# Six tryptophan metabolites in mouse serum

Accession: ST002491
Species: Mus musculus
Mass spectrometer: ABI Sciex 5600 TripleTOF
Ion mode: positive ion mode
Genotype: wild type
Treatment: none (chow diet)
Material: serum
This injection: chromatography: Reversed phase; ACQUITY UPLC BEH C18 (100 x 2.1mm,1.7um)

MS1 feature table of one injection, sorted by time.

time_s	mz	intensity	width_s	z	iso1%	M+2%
622	214.179	2.1e3	8	-	-	-
622	995.565	2.0e3	13	1	70	81
622	526.262	4.8e2	18	-	-	-
622	387.243	4.5e2	26	-	-	-
624	502.298	1.8e3	31	1	42	-
624	528.659	1.5e3	10	-	-	-
624	551.196	1.1e3	10	-	-	-
624	793.911	1.0e3	16	-	-	-
624	545.010	6.7e2	13	-	-	-
624	546.787	5.8e2	16	-	-	-
627	498.351	2.1e3	23	-	-	-
627	541.280	1.3e3	16	-	-	-
627	525.246	1.1e3	10	2	78	-
627	565.974	9.5e2	10	-	-	-
627	319.241	9.4e2	34	-	-	-
627	541.752	7.5e2	28	-	-	-
627	571.207	7.1e2	34	-	-	-
627	340.157	3.4e2	16	-	-	-
629	469.517	1.3e3	13	-	-	-
629	799.397	6.8e2	8	-	-	-
629	613.245	6.0e2	16	-	-	-
632	793.416	2.2e3	31	-	-	-
632	514.662	2.2e3	18	-	-	-
632	505.776	2.2e3	16	-	-	-
632	450.265	1.8e3	18	-	-	-
632	544.258	1.6e3	26	-	-	-
632	523.900	1.4e3	21	-	-	-
632	803.894	1.3e3	34	-	-	-
632	571.215	8.4e2	23	-	-	-
632	507.235	4.4e2	16	-	-	-
632	267.598	2.6e2	26	-	-	-
635	478.754	1.8e3	36	-	-	-
635	534.754	1.2e3	36	-	-	-
635	559.344	1.1e3	16	-	-	-
635	585.139	9.4e2	26	-	-	-
635	420.224	9.2e2	21	-	-	-
637	522.893	1.7e3	21	-	-	-
637	520.297	1.5e3	23	-	-	-
637	802.898	1.3e3	16	-	-	-
637	384.250	3.5e2	23	-	-	-
640	305.624	2.2e3	13	-	-	-
640	577.337	8.5e2	28	-	-	-
642	460.309	1.6e3	10	-	-	-
642	387.571	3.2e2	16	-	-	-
645	525.243	1.0e3	39	-	-	-
645	243.156	3.7e2	21	-	-	-
648	533.748	2.2e3	34	-	-	-
648	786.933	1.0e3	18	-	-	-
648	278.611	3.0e2	13	-	-	-
650	802.404	2.2e3	16	-	-	-
650	296.615	6.2e2	21	-	-	-
650	433.245	5.1e2	10	-	-	-
650	364.267	4.7e2	26	-	-	-
650	321.247	4.4e2	18	-	-	-
653	199.132	1.7e3	13	-	-	-
653	536.266	1.6e3	34	-	-	-
653	792.918	1.4e3	36	-	-	-
653	572.212	1.3e3	13	-	-	-
653	545.019	9.5e2	23	-	-	-
653	267.097	6.1e2	28	-	-	-
653	226.179	3.5e2	18	-	-	-
655	811.385	1.5e3	28	2	116	-
655	450.270	1.3e3	16	-	-	-
655	280.110	1.2e3	65	-	-	-
655	427.195	1.0e3	13	-	-	-
655	460.807	9.7e2	21	-	-	-
655	518.223	7.2e2	41	-	-	-
655	536.240	6.5e2	13	-	-	-
655	481.743	5.2e2	16	-	-	-
658	542.258	1.0e3	16	-	-	-
658	527.574	1.0e3	16	-	-	-
658	461.261	9.9e2	13	-	-	-
658	794.427	9.7e2	18	-	-	-
658	607.436	9.3e2	10	-	-	-
658	288.113	8.8e2	16	-	-	-
658	460.251	8.5e2	18	-	-	-
658	287.612	8.0e2	44	-	-	-
658	276.101	7.6e2	26	-	-	-
658	338.256	7.2e2	23	-	-	-
658	791.393	7.1e2	39	-	-	-
658	467.280	5.7e2	18	-	-	-
658	279.109	5.7e2	31	-	-	-
658	389.271	4.1e2	13	-	-	-
658	420.216	3.8e2	21	-	-	-
661	536.326	9.6e2	26	-	-	-
661	562.264	9.4e2	41	-	-	-
661	807.576	8.4e2	10	-	-	-
661	506.734	6.7e2	23	-	-	-
661	494.256	5.8e2	18	-	-	-
663	797.432	9.2e2	34	-	-	-
666	229.142	2.0e3	16	-	-	-
666	510.342	1.9e3	21	-	-	-
666	357.190	1.3e3	21	-	-	-
666	806.914	9.8e2	39	2	96	-
666	543.753	8.6e2	26	-	-	-
666	492.329	8.6e2	16	-	-	-
666	479.264	7.8e2	18	-	-	-
666	285.108	7.2e2	57	-	-	-
666	549.270	6.9e2	23	-	-	-
666	803.390	6.8e2	39	-	-	-
